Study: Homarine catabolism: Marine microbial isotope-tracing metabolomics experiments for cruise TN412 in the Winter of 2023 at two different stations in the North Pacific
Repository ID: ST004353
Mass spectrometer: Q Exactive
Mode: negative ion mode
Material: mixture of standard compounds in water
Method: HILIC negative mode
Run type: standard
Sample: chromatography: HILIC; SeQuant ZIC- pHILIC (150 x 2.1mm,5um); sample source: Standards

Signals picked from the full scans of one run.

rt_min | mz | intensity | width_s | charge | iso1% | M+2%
22.77 | 135.067 | 1.4e5 | 16 | - | - | -
22.77 | 164.082 | 1.3e5 | 23 | - | - | -
22.77 | 220.084 | 9.2e4 | 23 | - | - | -
22.77 | 164.057 | 8.1e4 | 21 | - | - | -
22.77 | 109.003 | 8.0e4 | 20 | - | - | -
22.77 | 121.059 | 7.2e4 | 30 | - | - | -
22.77 | 108.027 | 7.1e4 | 22 | - | - | -
22.77 | 170.056 | 6.9e4 | 7 | - | - | -
22.77 | 66.017 | 6.8e4 | 12 | - | - | -
22.77 | 199.073 | 6.4e4 | 28 | - | - | -
22.77 | 144.019 | 6.2e4 | 28 | - | - | -
22.77 | 93.019 | 6.2e4 | 11 | - | - | -
22.77 | 176.065 | 6.1e4 | 16 | - | - | -
22.77 | 207.052 | 5.9e4 | 10 | - | - | -
22.77 | 241.084 | 5.9e4 | 39 | - | - | -
22.77 | 258.100 | 5.5e4 | 12 | - | - | -
22.77 | 167.046 | 5.4e4 | 22 | - | - | -
22.77 | 132.039 | 5.2e4 | 20 | - | - | -
22.77 | 145.040 | 5.1e4 | 19 | - | - | -
22.79 | 61.036 | 7.7e4 | 28 | - | - | -
22.79 | 68.024 | 5.1e4 | 12 | - | - | -
22.80 | 94.994 | 5.7e4 | 45 | - | - | -
22.80 | 211.912 | 5.3e4 | 7 | - | - | -
22.82 | 61.017 | 4.7e5 | 6 | - | - | -
22.82 | 61.027 | 8.6e4 | 27 | - | - | -
22.82 | 126.066 | 5.8e4 | 21 | - | - | -
22.82 | 82.048 | 5.0e4 | 16 | - | - | -
22.83 | 214.081 | 1.4e5 | 51 | - | - | -
22.83 | 147.056 | 1.1e5 | 9 | - | - | -
22.83 | 242.105 | 5.4e4 | 10 | - | - | -
22.85 | 61.017 | 2.6e5 | 12 | - | - | -
22.85 | 244.084 | 6.1e4 | 26 | - | - | -
22.85 | 96.032 | 5.6e4 | 26 | - | - | -
22.86 | 73.016 | 3.7e5 | 13 | - | - | -
22.86 | 94.004 | 2.3e5 | 14 | - | - | -
22.86 | 117.020 | 1.5e5 | 9 | - | - | -
22.86 | 116.034 | 9.5e4 | 16 | - | - | -
22.88 | 98.035 | 2.7e5 | 18 | - | - | -
22.88 | 179.057 | 1.9e5 | 29 | - | - | -
22.88 | 112.039 | 1.7e5 | 16 | - | - | -
22.88 | 188.057 | 1.5e5 | 23 | - | - | -
22.88 | 162.078 | 9.6e4 | 30 | - | - | -
22.88 | 103.029 | 6.5e4 | 9 | - | - | -
22.88 | 139.014 | 6.5e4 | 5 | - | - | -
22.90 | 93.028 | 8.2e4 | 29 | - | - | -
22.90 | 127.014 | 7.9e4 | 32 | - | - | -
22.90 | 246.100 | 6.3e4 | 6 | - | - | -
22.90 | 206.068 | 6.2e4 | 14 | - | - | -
22.91 | 157.011 | 4.9e4 | 29 | - | - | -
22.93 | 256.947 | 5.1e4 | 9 | - | - | -
22.94 | 171.138 | 5.2e4 | 7 | - | - | -
22.96 | 61.027 | 8.5e4 | 15 | - | - | -
23.01 | 61.005 | 7.4e4 | 17 | - | - | -
23.01 | 80.024 | 4.9e4 | 12 | - | - | -
23.04 | 89.013 | 2.8e5 | 7 | - | - | -
23.04 | 119.060 | 1.6e5 | 6 | - | - | -
23.04 | 219.088 | 9.9e4 | 26 | - | - | -
23.04 | 158.072 | 8.7e4 | 6 | - | - | -
23.04 | 155.036 | 8.0e4 | 5 | - | - | -
23.04 | 146.046 | 7.3e4 | 8 | - | - | -
23.04 | 244.084 | 5.4e4 | 15 | - | - | -
23.04 | 195.052 | 5.2e4 | 11 | - | - | -
23.04 | 134.054 | 5.2e4 | 10 | - | - | -
23.04 | 221.068 | 4.9e4 | 6 | - | - | -
23.05 | 61.001 | 3.9e5 | 19 | - | - | -
23.05 | 135.982 | 7.4e4 | 17 | - | - | -
23.05 | 271.901 | 6.6e4 | 22 | - | - | -
23.08 | 166.952 | 6.8e4 | 28 | - | - | -
23.08 | 264.943 | 5.4e4 | 27 | - | - | -
23.08 | 83.032 | 4.8e4 | 17 | - | - | -
23.11 | 101.023 | 4.8e5 | 83 | - | - | -
23.16 | 169.051 | 5.3e4 | 48 | - | - | -
23.18 | 179.941 | 5.7e4 | 14 | - | - | -
23.21 | 213.074 | 1.3e5 | 11 | - | - | -
23.22 | 61.115 | 1.6e5 | 16 | - | - | -
23.24 | 190.974 | 3.4e5 | 498 | - | - | -
23.24 | 134.981 | 3.2e5 | 117 | - | - | -
23.24 | 96.959 | 2.4e5 | 4 | - | - | -
23.24 | 250.922 | 5.1e4 | 25 | - | - | -
23.25 | 133.984 | 2.8e5 | 97 | - | - | -
23.25 | 149.962 | 1.1e5 | 46 | - | - | -
23.25 | 222.930 | 8.4e4 | 54 | - | - | -
23.28 | 171.138 | 5.2e4 | 16 | - | - | -
23.32 | 94.993 | 2.2e5 | 6 | - | - | -
23.32 | 150.959 | 9.9e4 | 74 | - | - | -
23.35 | 112.985 | 5.3e5 | 123 | - | - | -
23.35 | 197.807 | 1.6e5 | 4 | - | - | -
23.36 | 146.046 | 6.0e4 | 5 | - | - | -
23.36 | 166.025 | 5.3e4 | 9 | - | - | -
23.38 | 107.037 | 5.7e4 | 18 | - | - | -
23.38 | 248.966 | 5.0e4 | 29 | - | - | -
23.41 | 111.019 | 5.1e5 | 31 | - | - | -
23.45 | 96.008 | 3.9e5 | 22 | - | - | -
23.45 | 61.002 | 1.2e5 | 10 | - | - | -
23.45 | 164.939 | 7.1e4 | 62 | - | - | -
23.48 | 192.041 | 5.5e4 | 11 | - | - | -
23.50 | 214.080 | 1.1e5 | 28 | - | - | -
23.50 | 190.918 | 7.9e4 | 42 | - | - | -
23.52 | 146.054 | 7.3e4 | 12 | - | - | -
23.52 | 176.082 | 7.1e4 | 61 | - | - | -
